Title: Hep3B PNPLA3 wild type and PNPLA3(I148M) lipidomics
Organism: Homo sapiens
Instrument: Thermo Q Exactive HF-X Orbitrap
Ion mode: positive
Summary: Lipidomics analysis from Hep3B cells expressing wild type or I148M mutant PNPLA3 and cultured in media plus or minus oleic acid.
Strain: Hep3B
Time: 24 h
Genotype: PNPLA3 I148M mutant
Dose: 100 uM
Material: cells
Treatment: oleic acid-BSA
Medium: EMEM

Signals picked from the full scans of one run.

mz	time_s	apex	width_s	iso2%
603.440	1157	1.3e6	4	-
535.378	1157	1.2e6	4	-
664.696	1157	1.1e6	4	-
1681.409	1157	1.0e6	6	-
1000.900	1157	9.9e5	20	-
645.489	1157	8.4e5	4	-
724.680	1157	8.2e5	4	-
1708.427	1157	7.8e5	5	-
441.299	1157	7.5e5	5	-
591.441	1157	7.0e5	4	-
509.362	1157	6.8e5	4	-
302.789	1157	4.9e5	9	-
601.519	1158	3.2e6	10	-
939.741	1158	2.1e6	5	-
936.742	1158	2.1e6	4	-
671.503	1158	1.6e6	4	-
1250.135	1158	1.5e6	5	-
781.613	1158	1.5e6	4	-
713.550	1158	1.4e6	4	-
467.315	1158	1.1e6	5	-
399.252	1158	1.1e6	5	-
659.509	1158	7.6e5	9	-
625.519	1158	7.3e5	7	-
512.300	1158	6.8e5	39	-
211.133	1158	5.9e5	13	-
790.589	1158	5.2e5	31	-
975.741	1158	7.1e6	6	27
945.822	1158	4.2e6	6	-
991.714	1158	3.2e6	5	-
1026.812	1158	1.8e6	5	-
1476.995	1158	1.6e6	11	-
739.569	1158	1.1e6	8	-
619.530	1158	9.9e5	4	-
983.787	1158	7.2e5	7	-
1052.825	1158	5.5e5	5	-
685.589	1158	5.1e5	8	-
1013.832	1158	5.1e5	4	-
949.725	1159	5.1e6	5	-
965.699	1159	2.7e6	5	34
1433.022	1159	2.0e6	12	44
683.657	1159	1.8e6	116	-
394.352	1159	8.0e5	28	-
952.741	1159	7.5e5	4	-
600.506	1159	7.4e5	4	-
886.787	1159	7.0e5	8	-
1023.817	1160	4.2e6	5	-
1001.754	1160	2.8e6	5	-
963.906	1160	1.5e6	236	-
1017.729	1160	1.0e6	7	-
913.725	1160	9.6e5	5	-
1025.823	1160	7.3e5	6	-
861.694	1160	6.2e5	16	-
869.793	1160	6.1e5	5	-
1022.816	1161	3.8e6	5	-
900.764	1161	1.8e6	13	-
901.771	1161	1.7e6	7	-
866.779	1161	1.2e6	6	-
1497.050	1162	3.8e6	10	-
865.666	1162	2.6e6	5	-
369.351	1162	2.5e6	6	-
886.747	1162	1.7e6	7	-
994.840	1162	1.7e6	8	-
811.677	1162	1.5e6	16	-
966.810	1162	1.3e6	18	-
760.672	1162	6.4e5	7	-
915.684	1163	6.6e6	9	-
937.780	1163	3.1e6	7	25
603.534	1163	2.8e6	12	-
545.456	1163	1.9e6	8	-
878.730	1163	1.6e6	8	-
895.654	1163	1.4e6	6	-
848.751	1163	1.0e6	7	-
223.690	1163	7.4e5	6	-
549.487	1164	5.4e6	8	-
950.782	1164	5.2e6	8	-
889.667	1164	2.0e6	4	-
595.471	1164	1.6e6	4	-
886.981	1164	1.6e6	7	-
902.628	1164	1.4e6	6	-
1777.432	1164	1.2e6	4	-
785.662	1164	1.1e6	9	-
1752.426	1164	1.1e6	4	-
535.472	1164	1.0e6	12	-
223.684	1164	9.0e5	7	-
679.634	1164	8.8e5	20	-
223.935	1164	5.6e5	4	-
873.694	1165	5.2e6	5	-
665.598	1165	4.4e6	124	-
754.692	1165	3.8e6	5	-
1459.036	1165	3.4e6	10	46
1771.477	1165	2.9e6	5	99
1747.474	1165	2.4e6	7	95
1721.456	1165	2.3e6	5	-
523.471	1165	2.2e6	8	-
623.502	1165	1.7e6	5	-
747.663	1165	9.4e5	16	-
578.522	1165	7.6e5	16	-
921.858	1166	5.1e6	4	-
1797.491	1166	4.9e6	7	90
912.659	1166	3.7e6	6	-
